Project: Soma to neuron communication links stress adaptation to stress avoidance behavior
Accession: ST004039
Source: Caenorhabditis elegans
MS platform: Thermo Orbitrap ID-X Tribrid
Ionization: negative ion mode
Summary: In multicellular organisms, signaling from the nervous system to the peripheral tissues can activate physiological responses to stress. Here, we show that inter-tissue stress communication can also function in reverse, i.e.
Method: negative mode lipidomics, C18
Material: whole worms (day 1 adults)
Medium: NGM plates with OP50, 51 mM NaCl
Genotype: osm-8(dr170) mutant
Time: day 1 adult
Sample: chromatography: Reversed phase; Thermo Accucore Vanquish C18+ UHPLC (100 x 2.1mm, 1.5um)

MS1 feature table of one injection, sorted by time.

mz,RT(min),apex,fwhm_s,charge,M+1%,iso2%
915.641,14.28,1.7e5,11,1,52,-
597.492,14.28,1.5e5,8,1,42,-
253.181,14.28,4.5e4,14,-,-,-
770.570,14.30,2.1e5,9,1,47,-
816.620,14.30,1.9e5,9,1,46,-
376.206,14.30,4.4e4,14,-,-,-
474.243,14.30,4.3e4,14,-,-,-
357.119,14.30,4.0e4,11,-,-,-
299.006,14.30,3.7e4,12,-,-,-
469.317,14.30,3.7e4,44,-,-,-
798.526,14.33,1.2e5,9,-,-,-
762.565,14.33,5.1e4,8,-,-,-
850.557,14.33,4.3e4,8,-,-,-
416.201,14.33,4.2e4,40,-,-,-
254.221,14.33,3.9e4,14,-,-,-
1025.701,14.35,1.8e5,8,1,64,-
337.236,14.35,6.1e4,78,-,-,-
914.609,14.35,5.9e4,9,-,-,-
702.552,14.38,2.6e5,8,1,46,-
828.575,14.38,1.5e5,14,1,48,-
894.622,14.38,1.1e5,9,1,56,-
685.562,14.38,9.0e4,6,-,-,-
785.531,14.38,8.2e4,11,-,-,-
761.593,14.38,7.2e4,6,-,-,-
661.505,14.38,6.1e4,14,-,-,-
673.505,14.40,2.0e5,9,1,46,-
940.625,14.40,6.5e4,18,-,-,-
317.977,14.40,3.7e4,29,-,-,-
896.638,14.43,1.3e5,8,-,-,-
764.559,14.43,1.1e5,9,-,-,-
862.557,14.43,1.1e5,8,-,-,-
702.495,14.45,1.2e5,9,1,39,-
297.047,14.45,6.8e4,6,-,-,-
701.560,14.45,6.6e4,6,-,-,-
687.517,14.45,4.5e4,9,-,-,-
870.622,14.48,2.5e5,12,1,63,-
313.078,14.48,2.3e5,8,-,-,-
738.544,14.50,9.9e4,15,-,-,-
762.544,14.50,8.6e4,9,-,-,-
270.216,14.50,6.3e4,21,-,-,-
798.565,14.50,5.8e4,8,-,-,-
281.103,14.50,4.7e4,40,-,-,-
812.580,14.53,1.5e5,8,-,-,-
754.538,14.53,1.1e5,8,-,-,-
906.544,14.53,7.6e4,6,-,-,-
1486.084,14.53,7.2e4,6,-,-,-
565.287,14.53,4.6e4,37,-,-,-
393.176,14.53,3.8e4,18,-,-,-
786.527,14.56,8.8e4,6,-,-,-
840.572,14.56,6.9e4,6,-,-,-
393.213,14.56,6.8e4,101,-,-,-
257.240,14.56,5.9e4,56,-,-,-
1474.085,14.56,5.5e4,9,1,127,-
437.203,14.56,4.7e4,15,-,-,-
467.338,14.56,4.4e4,15,-,-,-
794.533,14.56,4.3e4,11,-,-,-
471.296,14.56,4.3e4,11,-,-,-
436.182,14.56,3.8e4,11,-,-,-
473.284,14.58,1.6e5,32,-,-,-
848.646,14.58,1.4e5,8,-,-,-
479.250,14.58,6.6e4,85,-,-,-
301.093,14.58,6.3e4,104,-,-,-
760.550,14.58,5.9e4,6,-,-,-
297.098,14.58,5.4e4,32,-,-,-
302.133,14.58,4.7e4,18,-,-,-
448.227,14.58,4.1e4,26,-,-,-
257.212,14.58,4.0e4,9,-,-,-
868.568,14.61,1.8e5,8,1,53,-
947.667,14.61,1.3e5,8,1,53,-
921.654,14.61,1.1e5,8,-,-,-
685.599,14.61,1.0e5,6,-,-,-
1462.086,14.61,9.1e4,6,1,81,-
843.572,14.61,5.3e4,6,-,-,-
371.134,14.61,5.2e4,29,-,-,-
404.200,14.61,5.1e4,55,-,-,-
619.333,14.61,5.1e4,17,-,-,-
401.291,14.61,4.7e4,14,-,-,-
485.312,14.61,4.3e4,30,-,-,-
411.239,14.61,4.0e4,12,-,-,-
820.607,14.63,1.3e5,9,1,58,-
884.638,14.63,6.9e4,8,-,-,-
842.628,14.63,6.5e4,8,-,-,-
437.239,14.63,5.5e4,38,-,-,-
793.534,14.63,4.9e4,6,-,-,-
772.586,14.66,1.7e5,9,1,53,-
830.628,14.66,9.6e4,6,1,55,-
309.280,14.66,5.0e4,55,-,-,-
345.119,14.66,4.5e4,29,-,-,-
276.153,14.66,3.8e4,9,-,-,-
471.333,14.68,5.4e4,23,-,-,-
331.213,14.68,4.7e4,11,-,-,-
513.307,14.68,4.7e4,47,-,-,-
457.317,14.68,4.2e4,30,-,-,-
731.570,14.71,1.4e5,8,-,-,-
369.155,14.71,8.9e4,79,-,-,-
403.270,14.71,7.2e4,46,-,-,-
367.249,14.71,7.2e4,52,-,-,-
561.328,14.71,5.8e4,30,-,-,-
483.333,14.71,5.4e4,29,-,-,-
499.328,14.71,4.9e4,27,-,-,-
362.190,14.71,4.8e4,12,-,-,-
397.259,14.71,4.7e4,11,-,-,-
425.291,14.71,4.6e4,43,-,-,-
497.385,14.71,4.4e4,30,-,-,-
339.217,14.71,4.2e4,20,-,-,-
284.122,14.71,4.2e4,34,-,-,-
489.307,14.71,4.1e4,14,-,-,-
411.275,14.71,3.9e4,9,-,-,-
844.606,14.73,1.5e5,11,1,52,-
801.528,14.73,1.0e5,11,1,46,-
397.296,14.73,6.4e4,72,-,-,-
409.296,14.73,6.3e4,15,-,-,-
435.187,14.73,5.9e4,15,-,-,-
834.578,14.73,5.6e4,12,-,-,-
478.238,14.73,5.1e4,26,-,-,-
545.333,14.73,4.9e4,12,-,-,-
420.232,14.73,4.6e4,64,-,-,-
373.259,14.73,4.2e4,9,-,-,-
543.317,14.73,4.0e4,24,-,-,-
780.554,14.76,9.8e4,15,1,71,-
920.638,14.76,7.3e4,6,-,-,-
519.317,14.76,6.8e4,70,-,-,-
543.281,14.76,5.0e4,23,-,-,-
469.353,14.76,4.9e4,23,-,-,-
573.328,14.76,4.8e4,35,-,-,-
267.160,14.76,4.4e4,29,-,-,-
448.227,14.76,4.2e4,21,-,-,-
490.274,14.76,4.2e4,14,-,-,-
372.174,14.76,4.1e4,23,-,-,-
433.280,14.76,4.0e4,17,-,-,-
295.155,14.76,4.0e4,20,-,-,-
463.328,14.76,4.0e4,21,-,-,-
305.197,14.76,4.0e4,29,-,-,-
311.150,14.78,1.1e5,213,-,-,-
273.979,14.78,5.1e4,20,-,-,-
453.358,14.78,5.1e4,47,-,-,-
415.306,14.78,4.9e4,26,-,-,-
914.609,14.78,4.6e4,9,-,-,-
416.022,14.78,4.0e4,12,-,-,-
459.187,14.78,3.9e4,20,-,-,-
543.354,14.78,3.8e4,24,-,-,-
861.597,14.81,1.4e5,12,1,53,-
725.536,14.81,1.2e5,12,-,-,-
289.998,14.81,5.6e4,75,-,-,-
485.348,14.81,4.4e4,23,-,-,-
381.301,14.81,4.1e4,17,-,-,-
688.528,14.84,2.5e5,9,1,48,-
815.587,14.84,2.4e5,8,-,-,-
740.560,14.84,1.0e5,9,-,-,-
1022.628,14.84,7.1e4,12,1,52,-
549.255,14.84,4.7e4,24,-,-,-
416.200,14.84,4.4e4,21,-,-,-
261.171,14.84,3.9e4,14,-,-,-
603.302,14.84,3.7e4,20,-,-,-
814.596,14.86,8.9e4,8,-,-,-
572.432,14.89,2.4e5,9,1,43,-
953.680,14.89,7.9e4,6,-,-,-
682.599,14.89,7.8e4,8,-,-,-
796.546,14.89,7.8e4,11,-,-,-
738.544,14.91,2.0e5,20,1,40,-
704.523,14.91,1.3e5,6,-,-,-
551.308,14.91,4.1e4,14,-,-,-
812.580,14.94,1.8e5,9,1,39,-
870.583,14.94,1.8e5,8,1,72,-
674.513,14.94,1.2e5,6,-,-,-
764.560,14.94,1.2e5,11,-,-,-
392.200,14.94,5.1e4,15,-,-,-
481.229,14.94,4.3e4,24,-,-,-
812.542,14.96,2.0e5,11,1,46,-
758.560,14.96,1.1e5,8,-,-,-
874.557,14.96,8.1e4,6,-,-,-
467.374,14.96,5.6e4,160,-,-,-
598.517,14.99,1.9e5,9,1,28,-
820.606,14.99,1.1e5,6,-,-,-
389.145,14.99,4.4e4,34,-,-,-
270.252,14.99,3.8e4,43,-,-,-
808.547,15.01,2.1e5,9,1,47,-
675.520,15.01,1.4e5,18,-,-,-
695.503,15.01,1.1e5,6,-,-,-
850.557,15.04,1.6e5,8,1,51,-
469.353,15.04,4.2e4,9,-,-,-
362.190,15.04,3.7e4,18,-,-,-
672.578,15.06,1.5e5,8,1,43,-
899.646,15.06,7.7e4,9,-,-,-
612.557,15.06,7.6e4,8,-,-,-
474.286,15.06,4.2e4,17,-,-,-
784.586,15.09,2.1e5,9,1,46,-
748.386,15.09,1.4e5,6,-,-,-
834.561,15.09,8.6e4,9,-,-,-
561.255,15.09,4.0e4,12,-,-,-
782.531,15.11,8.3e4,6,-,-,-
317.977,15.11,5.4e4,17,-,-,-
575.344,15.11,5.0e4,8,-,-,-
376.206,15.11,4.6e4,46,-,-,-
478.238,15.11,4.2e4,11,-,-,-
503.213,15.14,4.2e4,30,-,-,-
832.547,15.17,2.5e5,6,1,59,-
851.673,15.17,6.0e4,11,-,-,-
270.216,15.17,4.2e4,32,-,-,-
309.280,15.19,5.2e4,15,-,-,-
